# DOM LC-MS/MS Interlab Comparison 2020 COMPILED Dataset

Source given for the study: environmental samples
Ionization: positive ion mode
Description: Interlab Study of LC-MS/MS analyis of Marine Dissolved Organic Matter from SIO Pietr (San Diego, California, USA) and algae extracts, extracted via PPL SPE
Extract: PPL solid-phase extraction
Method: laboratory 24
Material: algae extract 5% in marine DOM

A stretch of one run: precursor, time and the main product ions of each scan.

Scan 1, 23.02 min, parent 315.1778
73.9832 4; 81.0702 7; 95.0857 11; 97.1013 6; 98.0298 5; 109.1016 7; 123.1169 6; 131.0850 4; 163.9673 6; 216.1431 4; 219.2114 5; 279.2317 6; 283.1685 5; 304.1805 5; 315.1774 100

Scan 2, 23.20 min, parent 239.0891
81.0699 8; 91.0547 6; 95.0856 12; 97.1013 6; 109.1012 19; 117.1508 6; 119.0854 6; 123.1168 6; 127.1117 6; 147.1176 8; 193.1950 9; 203.1794 9; 210.0225 6; 211.2064 9; 215.1055 21; 215.1188 22; 221.1900 7; 239.0895 100

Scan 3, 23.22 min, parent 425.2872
53.9438 5; 61.9235 6; 62.9942 6; 185.8711 7; 200.8694 9; 215.7464 24; 296.3217 7; 340.7535 6; 379.2820 40; 413.0732 9; 425.2878 100

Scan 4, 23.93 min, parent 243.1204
54.0200 5; 79.9977 5; 88.8654 5; 107.9101 5; 243.1208 100

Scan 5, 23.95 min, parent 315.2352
69.0700 13; 81.0698 13; 82.0490 13; 83.0857 15; 95.0856 29; 97.1013 14; 108.0892 14; 109.1013 33; 133.1016 16; 151.1486 18; 189.9500 13; 217.1952 42; 217.7940 25; 217.8053 29; 226.8970 12; 235.2058 37; 276.8040 13; 290.8706 13; 295.7232 14; 315.2347 100

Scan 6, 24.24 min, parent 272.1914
80.0889 5; 150.0833 6; 162.1134 6; 272.1916 100

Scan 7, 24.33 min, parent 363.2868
71.0352 3; 168.0252 4; 271.2337 4; 337.8978 5; 363.2870 100

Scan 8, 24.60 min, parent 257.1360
57.0405 5; 87.9751 5; 137.8826 5; 216.0636 25; 227.2493 5; 245.9696 6; 257.1363 100

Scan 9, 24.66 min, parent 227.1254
54.9808 4; 129.9847 6; 189.2177 6; 227.1255 100

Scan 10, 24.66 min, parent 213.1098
52.9034 8; 54.9744 6; 118.9356 9; 128.0327 8; 213.1100 100

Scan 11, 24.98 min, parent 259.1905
65.9585 27; 90.9203 28; 93.8961 33; 129.0544 41; 137.8391 32; 148.9965 34; 149.1325 82; 163.1480 57; 167.1435 37; 181.1591 38; 217.0942 100; 245.1744 99; 259.1905 67

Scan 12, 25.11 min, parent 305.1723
89.9666 7; 92.0622 6; 98.9106 6; 123.1166 7; 145.0033 7; 183.1207 6; 222.8513 8; 248.0738 7; 305.1736 100

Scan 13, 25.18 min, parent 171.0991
69.0701 4; 72.0445 4; 89.0711 6; 107.0856 4; 125.0961 5; 125.1325 4; 153.0913 7; 153.1026 5; 154.0861 7; 171.0992 100

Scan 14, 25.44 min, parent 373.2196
68.0637 4; 71.0429 4; 73.0661 4; 149.0271 4; 157.0831 5; 186.1071 4; 219.0721 11; 373.2195 100

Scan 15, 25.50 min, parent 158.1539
102.0914 17; 158.1541 100

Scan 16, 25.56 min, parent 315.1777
59.0245 3; 121.1017 4; 274.9932 4; 301.2379 4; 315.1780 100

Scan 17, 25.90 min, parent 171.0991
55.0660 3; 67.0389 3; 69.0699 7; 71.8797 4; 83.0857 4; 89.0710 9; 93.0699 4; 95.8641 3; 107.0856 4; 109.1013 4; 111.0802 5; 118.9176 4; 125.0963 7; 128.1362 4; 137.8470 4; 153.0911 8; 153.1023 5; 153.1277 5; 154.0862 7; 171.0993 100

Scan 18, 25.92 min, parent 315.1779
62.0500 3; 97.1012 3; 114.1547 3; 120.0258 3; 149.1329 3; 163.1481 4; 216.9310 6; 216.9437 9; 219.2106 7; 265.2165 4; 315.1780 100

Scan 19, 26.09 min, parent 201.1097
56.0314 5; 95.0858 6; 123.1169 12; 137.1323 6; 152.8887 5; 196.2432 6; 201.1103 100

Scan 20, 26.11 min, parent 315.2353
51.0431 15; 67.0543 26; 67.9949 20; 69.0701 31; 81.0700 29; 83.0856 32; 95.0856 39; 97.1014 23; 109.1012 39; 119.0854 22; 123.1170 20; 135.1170 23; 143.0051 19; 147.1172 28; 150.0548 19; 153.1274 22; 187.2229 17; 217.1255 25; 217.1954 57; 235.2056 45; 283.2074 19; 315.2353 100

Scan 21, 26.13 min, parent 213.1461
124.8290 5; 136.1556 6; 213.1464 100

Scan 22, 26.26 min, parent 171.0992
61.9467 5; 69.0700 11; 82.9280 5; 83.0858 6; 89.0712 9; 93.0699 7; 98.8915 5; 111.0805 7; 124.0056 6; 154.0870 6; 171.0993 100

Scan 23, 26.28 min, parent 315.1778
55.0827 3; 77.9731 4; 105.9991 4; 139.0158 4; 218.2150 11; 245.0455 7; 315.1781 100

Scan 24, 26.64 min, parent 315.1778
97.8705 3; 170.1532 3; 269.8771 3; 287.2993 4; 315.1780 100

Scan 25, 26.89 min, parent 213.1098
80.9297 8; 97.9053 7; 101.9176 7; 120.8667 8; 213.1101 100

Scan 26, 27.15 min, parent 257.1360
90.0546 6; 144.0290 7; 158.1832 6; 185.1878 6; 219.9658 10; 257.1361 100

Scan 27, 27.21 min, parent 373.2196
56.9239 4; 56.9498 3; 78.0452 3; 176.8966 4; 193.9762 5; 245.8195 5; 254.9124 4; 256.2947 4; 295.2606 4; 304.1604 4; 330.6652 5; 373.2194 100

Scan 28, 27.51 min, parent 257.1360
126.0088 5; 137.1740 5; 171.1014 6; 216.1408 5; 217.7560 13; 254.1782 5; 257.1361 100

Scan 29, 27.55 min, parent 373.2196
52.0480 3; 62.0408 3; 79.9647 4; 81.8952 4; 85.9656 4; 101.1159 4; 119.1385 4; 168.8784 4; 218.1277 15; 220.2503 5; 237.1633 4; 373.2195 100

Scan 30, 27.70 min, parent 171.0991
50.9934 3; 51.9955 4; 62.0414 4; 69.0699 5; 83.0856 4; 84.9624 4; 89.0709 12; 93.0699 4; 107.0855 6; 111.0806 5; 153.0909 6; 171.0993 100

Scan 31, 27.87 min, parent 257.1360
57.8151 4; 58.6326 4; 61.6024 5; 64.8727 4; 65.6358 4; 74.1495 4; 93.1635 5; 99.1617 4; 215.5375 19; 215.5501 10; 234.4733 5; 257.1361 100

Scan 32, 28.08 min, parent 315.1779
61.0505 2; 91.9514 3; 184.9995 3; 215.0994 8; 215.1122 10; 259.2650 3; 261.8727 3; 293.9896 3; 315.1779 100

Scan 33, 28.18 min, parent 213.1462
77.0808 3; 90.9440 3; 213.1464 100

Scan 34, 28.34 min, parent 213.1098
137.9626 10; 169.9976 10; 172.1710 12; 174.2070 10; 213.1100 100

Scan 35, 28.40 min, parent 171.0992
61.9994 6; 71.0346 7; 83.0855 8; 86.0198 6; 89.0522 7; 89.0711 11; 111.0806 11; 125.1327 7; 153.0913 10; 154.0860 13; 154.9438 8; 171.0991 100

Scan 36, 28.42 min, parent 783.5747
248.2311 4; 288.9146 4; 393.2975 100; 413.2665 47; 523.5393 5

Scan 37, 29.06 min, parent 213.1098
84.9958 8; 85.9745 7; 140.9645 9; 140.9709 9; 141.1309 8; 213.1100 100

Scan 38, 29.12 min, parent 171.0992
54.9534 4; 69.0701 8; 83.0858 6; 89.0711 5; 111.0807 5; 125.1328 7; 143.9397 5; 171.0994 100

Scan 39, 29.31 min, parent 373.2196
70.9431 4; 121.1051 4; 147.1948 5; 272.1479 5; 373.2198 100

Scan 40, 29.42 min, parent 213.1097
112.1109 6; 140.9520 8; 213.1101 100

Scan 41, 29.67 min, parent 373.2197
83.0024 5; 153.0967 5; 168.0727 6; 218.0435 14; 373.2202 100

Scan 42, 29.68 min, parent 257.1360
74.0977 5; 145.8503 5; 153.9109 5; 257.1364 100

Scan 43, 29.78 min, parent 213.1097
50.0294 8; 53.7391 6; 54.8813 7; 74.3366 8; 77.7422 7; 78.2194 7; 92.8322 8; 99.2856 9; 125.6045 9; 203.2914 9; 213.1101 100

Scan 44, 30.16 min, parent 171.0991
61.9539 5; 89.0709 11; 93.0699 7; 106.0352 5; 125.0965 5; 153.0907 5; 154.0857 6; 158.8297 5; 171.0993 100

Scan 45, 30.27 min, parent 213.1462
50.0754 4; 73.9048 4; 110.9000 4; 177.1264 4; 213.1463 100

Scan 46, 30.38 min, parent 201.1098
51.9874 4; 71.9732 4; 74.9686 4; 123.0805 6; 123.1171 13; 150.1451 5; 201.1104 100

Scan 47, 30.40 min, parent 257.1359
50.9999 5; 137.1156 5; 142.0015 6; 175.9445 5; 257.1360 100

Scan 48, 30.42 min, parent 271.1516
57.0702 14; 69.0700 11; 71.0856 10; 83.0856 7; 85.1013 7; 97.1013 10; 103.0754 17; 117.0911 10; 132.9402 6; 168.1988 9; 175.0920 7; 185.9122 7; 206.2446 6; 218.1312 18; 271.1523 100

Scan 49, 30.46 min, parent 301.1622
117.0935 6; 119.1109 7; 176.9096 8; 298.7418 8; 301.1626 100

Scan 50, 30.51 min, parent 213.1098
68.8832 7; 89.8904 8; 143.9063 8; 213.1098 100

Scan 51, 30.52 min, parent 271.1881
57.0702 1; 69.0699 2; 82.0834 1; 89.0829 1; 103.0753 2; 240.7641 1; 271.1882 100
